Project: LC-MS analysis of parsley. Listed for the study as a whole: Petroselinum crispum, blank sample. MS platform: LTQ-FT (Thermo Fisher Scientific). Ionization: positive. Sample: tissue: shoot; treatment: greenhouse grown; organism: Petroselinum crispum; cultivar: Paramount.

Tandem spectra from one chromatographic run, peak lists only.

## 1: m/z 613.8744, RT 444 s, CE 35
peak_mz:268.862 | rel:30
peak_mz:356.246 | rel:90
peak_mz:359.199 | rel:41
peak_mz:454.296 | rel:33
peak_mz:513.616 | rel:39
peak_mz:556.932 | rel:19
peak_mz:569.947 | rel:23
peak_mz:595.766 | rel:100

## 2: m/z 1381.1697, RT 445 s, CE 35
peak_mz:1338.383 | rel:100

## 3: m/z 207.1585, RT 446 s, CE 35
peak_mz:68.972 | rel:2
peak_mz:83.066 | rel:1
peak_mz:88.959 | rel:21
peak_mz:100.938 | rel:2
peak_mz:106.855 | rel:1
peak_mz:110.996 | rel:3
peak_mz:118.912 | rel:3
peak_mz:122.872 | rel:2
peak_mz:129.008 | rel:7
peak_mz:132.962 | rel:46
peak_mz:137.033 | rel:1
peak_mz:145.040 | rel:40
peak_mz:146.884 | rel:7
peak_mz:149.130 | rel:2
peak_mz:151.085 | rel:100
peak_mz:161.004 | rel:4
peak_mz:165.015 | rel:1
peak_mz:166.059 | rel:3
peak_mz:176.149 | rel:2
peak_mz:179.004 | rel:3
peak_mz:188.985 | rel:36
peak_mz:190.946 | rel:2

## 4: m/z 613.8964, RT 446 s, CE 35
peak_mz:222.242 | rel:46
peak_mz:267.164 | rel:66
peak_mz:372.028 | rel:21
peak_mz:484.271 | rel:69
peak_mz:565.665 | rel:32
peak_mz:567.977 | rel:73
peak_mz:571.189 | rel:53
peak_mz:572.929 | rel:28
peak_mz:576.006 | rel:33
peak_mz:595.541 | rel:100
peak_mz:596.834 | rel:70

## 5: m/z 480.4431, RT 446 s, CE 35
peak_mz:283.964 | rel:42
peak_mz:329.795 | rel:23
peak_mz:335.066 | rel:33
peak_mz:347.856 | rel:26
peak_mz:399.776 | rel:42
peak_mz:408.453 | rel:50
peak_mz:426.157 | rel:53
peak_mz:435.215 | rel:65
peak_mz:446.225 | rel:24
peak_mz:450.316 | rel:48
peak_mz:451.545 | rel:62
peak_mz:458.959 | rel:100
peak_mz:462.197 | rel:41
peak_mz:466.211 | rel:87

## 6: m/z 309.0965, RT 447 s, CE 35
peak_mz:97.017 | rel:7
peak_mz:98.964 | rel:9
peak_mz:127.019 | rel:100
peak_mz:144.858 | rel:11
peak_mz:147.033 | rel:17
peak_mz:165.059 | rel:25
peak_mz:174.987 | rel:6
peak_mz:197.071 | rel:7
peak_mz:198.922 | rel:13
peak_mz:209.188 | rel:5
peak_mz:216.982 | rel:6
peak_mz:226.955 | rel:6
peak_mz:231.085 | rel:15
peak_mz:243.102 | rel:16
peak_mz:244.992 | rel:11
peak_mz:251.223 | rel:8
peak_mz:255.035 | rel:14
peak_mz:263.134 | rel:7
peak_mz:268.046 | rel:17
peak_mz:273.018 | rel:13
peak_mz:281.138 | rel:5
peak_mz:291.011 | rel:34

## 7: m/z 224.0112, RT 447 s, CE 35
peak_mz:135.028 | rel:1
peak_mz:149.046 | rel:1
peak_mz:149.917 | rel:1
peak_mz:152.934 | rel:3
peak_mz:164.950 | rel:4
peak_mz:168.004 | rel:1
peak_mz:177.844 | rel:9
peak_mz:180.140 | rel:2
peak_mz:182.903 | rel:100
peak_mz:193.163 | rel:1
peak_mz:195.133 | rel:2
peak_mz:196.020 | rel:2
peak_mz:200.880 | rel:6
peak_mz:204.989 | rel:3
peak_mz:206.196 | rel:6
peak_mz:207.075 | rel:32
peak_mz:208.102 | rel:10
peak_mz:210.101 | rel:1

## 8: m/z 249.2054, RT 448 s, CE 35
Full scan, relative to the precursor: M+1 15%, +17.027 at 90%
peak_mz:100.991 | rel:6
peak_mz:114.996 | rel:26
peak_mz:117.004 | rel:13
peak_mz:134.922 | rel:3
peak_mz:159.006 | rel:1
peak_mz:173.081 | rel:100
peak_mz:174.890 | rel:10
peak_mz:192.999 | rel:4
peak_mz:202.968 | rel:4
peak_mz:208.023 | rel:1
peak_mz:220.978 | rel:1
peak_mz:230.974 | rel:15

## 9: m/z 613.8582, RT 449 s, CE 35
peak_mz:355.231 | rel:48
peak_mz:356.294 | rel:52
peak_mz:357.426 | rel:100
peak_mz:379.103 | rel:61
peak_mz:567.863 | rel:61
peak_mz:595.750 | rel:39
peak_mz:606.778 | rel:68

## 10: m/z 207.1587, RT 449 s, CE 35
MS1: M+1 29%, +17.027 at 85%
peak_mz:68.918 | rel:2
peak_mz:88.975 | rel:21
peak_mz:101.099 | rel:2
peak_mz:106.955 | rel:2
peak_mz:110.938 | rel:4
peak_mz:119.052 | rel:2
peak_mz:123.091 | rel:2
peak_mz:128.966 | rel:5
peak_mz:133.033 | rel:49
peak_mz:145.044 | rel:38
peak_mz:146.874 | rel:8
peak_mz:150.929 | rel:100
peak_mz:160.942 | rel:4
peak_mz:163.201 | rel:1
peak_mz:165.008 | rel:2
peak_mz:166.018 | rel:3
peak_mz:170.788 | rel:1
peak_mz:175.020 | rel:2
peak_mz:176.134 | rel:3
peak_mz:179.063 | rel:3
peak_mz:188.995 | rel:42
peak_mz:191.986 | rel:1

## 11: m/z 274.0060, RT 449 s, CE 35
peak_mz:122.870 | rel:9
peak_mz:133.900 | rel:16
peak_mz:137.086 | rel:12
peak_mz:150.930 | rel:20
peak_mz:161.991 | rel:8
peak_mz:163.116 | rel:38
peak_mz:204.048 | rel:8
peak_mz:207.090 | rel:9
peak_mz:210.134 | rel:26
peak_mz:211.824 | rel:12
peak_mz:213.958 | rel:23
peak_mz:215.170 | rel:34
peak_mz:217.776 | rel:53
peak_mz:225.818 | rel:25
peak_mz:228.034 | rel:100
peak_mz:229.005 | rel:8
peak_mz:238.163 | rel:25
peak_mz:243.205 | rel:25
peak_mz:250.761 | rel:8
peak_mz:255.203 | rel:59
peak_mz:256.125 | rel:93
peak_mz:257.129 | rel:31

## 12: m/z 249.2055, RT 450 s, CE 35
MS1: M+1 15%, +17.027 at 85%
peak_mz:97.044 | rel:1
peak_mz:100.948 | rel:7
peak_mz:114.859 | rel:34
peak_mz:116.933 | rel:13
peak_mz:132.949 | rel:2
peak_mz:158.928 | rel:2
peak_mz:172.953 | rel:100
peak_mz:174.034 | rel:1
peak_mz:174.979 | rel:6
peak_mz:190.968 | rel:1
peak_mz:193.166 | rel:2
peak_mz:203.142 | rel:3
peak_mz:207.973 | rel:1
peak_mz:221.022 | rel:1
peak_mz:230.994 | rel:10
peak_mz:231.930 | rel:2

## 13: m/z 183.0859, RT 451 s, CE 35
peak_mz:104.946 | rel:1
peak_mz:123.059 | rel:3
peak_mz:129.006 | rel:2
peak_mz:141.900 | rel:100
peak_mz:147.011 | rel:11
peak_mz:154.929 | rel:1
peak_mz:165.013 | rel:16

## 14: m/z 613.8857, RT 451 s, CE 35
peak_mz:356.225 | rel:23
peak_mz:357.130 | rel:100
peak_mz:358.327 | rel:96
peak_mz:362.187 | rel:47
peak_mz:511.539 | rel:79
peak_mz:539.954 | rel:19
peak_mz:552.199 | rel:23
peak_mz:568.454 | rel:36

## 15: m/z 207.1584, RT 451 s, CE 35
peak_mz:69.024 | rel:2
peak_mz:88.981 | rel:21
peak_mz:107.010 | rel:3
peak_mz:110.909 | rel:2
peak_mz:118.903 | rel:2
peak_mz:122.962 | rel:3
peak_mz:128.907 | rel:9
peak_mz:132.992 | rel:50
peak_mz:137.101 | rel:3
peak_mz:145.089 | rel:31
peak_mz:147.001 | rel:8
peak_mz:148.997 | rel:1
peak_mz:150.946 | rel:100
peak_mz:160.983 | rel:6
peak_mz:163.134 | rel:1
peak_mz:164.973 | rel:4
peak_mz:165.997 | rel:3
peak_mz:176.121 | rel:3
peak_mz:178.959 | rel:3
peak_mz:189.047 | rel:40
peak_mz:192.013 | rel:1

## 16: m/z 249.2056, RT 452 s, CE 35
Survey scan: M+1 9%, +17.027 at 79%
peak_mz:100.902 | rel:6
peak_mz:114.970 | rel:27
peak_mz:117.011 | rel:11
peak_mz:132.986 | rel:2
peak_mz:158.938 | rel:1
peak_mz:173.039 | rel:100
peak_mz:174.908 | rel:7
peak_mz:193.146 | rel:2
peak_mz:203.093 | rel:3
peak_mz:207.843 | rel:1
peak_mz:220.963 | rel:1
peak_mz:231.047 | rel:16

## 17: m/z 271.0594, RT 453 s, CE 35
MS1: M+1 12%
peak_mz:118.980 | rel:13
peak_mz:121.077 | rel:10
peak_mz:145.058 | rel:22
peak_mz:152.949 | rel:100
peak_mz:153.989 | rel:7
peak_mz:167.036 | rel:6
peak_mz:173.077 | rel:5
peak_mz:175.062 | rel:5
peak_mz:180.977 | rel:6
peak_mz:202.939 | rel:100
peak_mz:211.108 | rel:9
peak_mz:212.054 | rel:10
peak_mz:215.104 | rel:7
peak_mz:225.065 | rel:38
peak_mz:227.078 | rel:6
peak_mz:229.020 | rel:42
peak_mz:229.984 | rel:21
peak_mz:233.960 | rel:7
peak_mz:235.014 | rel:6
peak_mz:243.082 | rel:27
peak_mz:252.195 | rel:38
peak_mz:253.200 | rel:59

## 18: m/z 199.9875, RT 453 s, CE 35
peak_mz:69.013 | rel:1
peak_mz:82.955 | rel:1
peak_mz:83.964 | rel:1
peak_mz:100.122 | rel:1
peak_mz:111.092 | rel:3
peak_mz:122.147 | rel:1
peak_mz:158.842 | rel:100
peak_mz:176.790 | rel:2
peak_mz:182.057 | rel:4

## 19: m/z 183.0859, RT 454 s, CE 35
peak_mz:104.925 | rel:1
peak_mz:123.092 | rel:3
peak_mz:129.010 | rel:1
peak_mz:141.841 | rel:100
peak_mz:146.964 | rel:9
peak_mz:165.014 | rel:18

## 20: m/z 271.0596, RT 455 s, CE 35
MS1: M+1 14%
peak_mz:119.031 | rel:8
peak_mz:120.918 | rel:9
peak_mz:123.143 | rel:3
peak_mz:139.137 | rel:3
peak_mz:145.139 | rel:13
peak_mz:147.064 | rel:4
peak_mz:150.175 | rel:3
peak_mz:151.025 | rel:4
peak_mz:152.929 | rel:100
peak_mz:154.028 | rel:9
peak_mz:154.865 | rel:4
peak_mz:173.041 | rel:11
peak_mz:187.080 | rel:5
peak_mz:203.070 | rel:49
peak_mz:212.082 | rel:24
peak_mz:213.045 | rel:4
peak_mz:214.947 | rel:4
peak_mz:224.924 | rel:30
peak_mz:228.986 | rel:37
peak_mz:230.028 | rel:17
peak_mz:243.070 | rel:16
peak_mz:253.270 | rel:48

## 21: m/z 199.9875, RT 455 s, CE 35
peak_mz:83.914 | rel:1
peak_mz:95.064 | rel:1
peak_mz:96.989 | rel:1
peak_mz:111.050 | rel:2
peak_mz:158.842 | rel:100
peak_mz:176.874 | rel:2
peak_mz:180.950 | rel:1
peak_mz:182.073 | rel:3

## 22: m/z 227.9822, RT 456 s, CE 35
peak_mz:182.204 | rel:1
peak_mz:186.875 | rel:100
peak_mz:191.082 | rel:2
peak_mz:193.151 | rel:1
peak_mz:209.028 | rel:5
peak_mz:210.117 | rel:2
peak_mz:211.137 | rel:1

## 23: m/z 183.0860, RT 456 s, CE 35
peak_mz:104.989 | rel:1
peak_mz:122.968 | rel:3
peak_mz:129.020 | rel:2
peak_mz:141.892 | rel:100
peak_mz:146.963 | rel:10
peak_mz:159.852 | rel:1
peak_mz:164.940 | rel:19

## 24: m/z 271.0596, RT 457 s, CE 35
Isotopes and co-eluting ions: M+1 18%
peak_mz:118.908 | rel:9
peak_mz:120.864 | rel:11
peak_mz:144.819 | rel:11
peak_mz:147.082 | rel:10
peak_mz:152.889 | rel:100
peak_mz:154.115 | rel:7
peak_mz:173.089 | rel:5
peak_mz:175.205 | rel:5
peak_mz:185.019 | rel:5
peak_mz:196.776 | rel:5
peak_mz:203.017 | rel:61
peak_mz:211.072 | rel:14
peak_mz:211.983 | rel:11
peak_mz:213.157 | rel:6
peak_mz:215.149 | rel:5
peak_mz:225.119 | rel:34
peak_mz:229.066 | rel:43
peak_mz:230.032 | rel:22
peak_mz:235.270 | rel:8
peak_mz:239.144 | rel:5
peak_mz:243.069 | rel:27
peak_mz:253.225 | rel:48

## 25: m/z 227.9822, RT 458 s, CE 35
peak_mz:182.226 | rel:1
peak_mz:186.929 | rel:100
peak_mz:191.132 | rel:2
peak_mz:199.935 | rel:1
peak_mz:209.115 | rel:2
peak_mz:209.998 | rel:4

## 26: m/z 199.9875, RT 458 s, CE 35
peak_mz:83.007 | rel:1
peak_mz:84.015 | rel:1
peak_mz:97.097 | rel:1
peak_mz:98.106 | rel:1
peak_mz:110.964 | rel:3
peak_mz:111.988 | rel:1
peak_mz:122.082 | rel:1
peak_mz:129.159 | rel:1
peak_mz:158.905 | rel:100
peak_mz:164.100 | rel:1
peak_mz:181.132 | rel:2
peak_mz:182.047 | rel:3

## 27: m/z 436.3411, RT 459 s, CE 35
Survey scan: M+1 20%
peak_mz:149.029 | rel:3
peak_mz:278.885 | rel:1
peak_mz:391.166 | rel:100

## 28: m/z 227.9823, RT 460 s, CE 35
peak_mz:181.829 | rel:1
peak_mz:186.873 | rel:100
peak_mz:191.099 | rel:2
peak_mz:209.113 | rel:2
peak_mz:210.059 | rel:3

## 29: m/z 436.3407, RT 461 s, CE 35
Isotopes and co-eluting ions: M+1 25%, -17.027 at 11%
peak_mz:149.056 | rel:3
peak_mz:260.798 | rel:1
peak_mz:278.876 | rel:3
peak_mz:390.988 | rel:100
peak_mz:418.017 | rel:2

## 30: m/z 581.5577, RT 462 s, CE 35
peak_mz:283.207 | rel:81
peak_mz:341.037 | rel:63
peak_mz:355.028 | rel:34
peak_mz:483.048 | rel:74
peak_mz:510.569 | rel:48
peak_mz:517.710 | rel:73
peak_mz:539.545 | rel:56
peak_mz:552.904 | rel:100
peak_mz:563.881 | rel:41
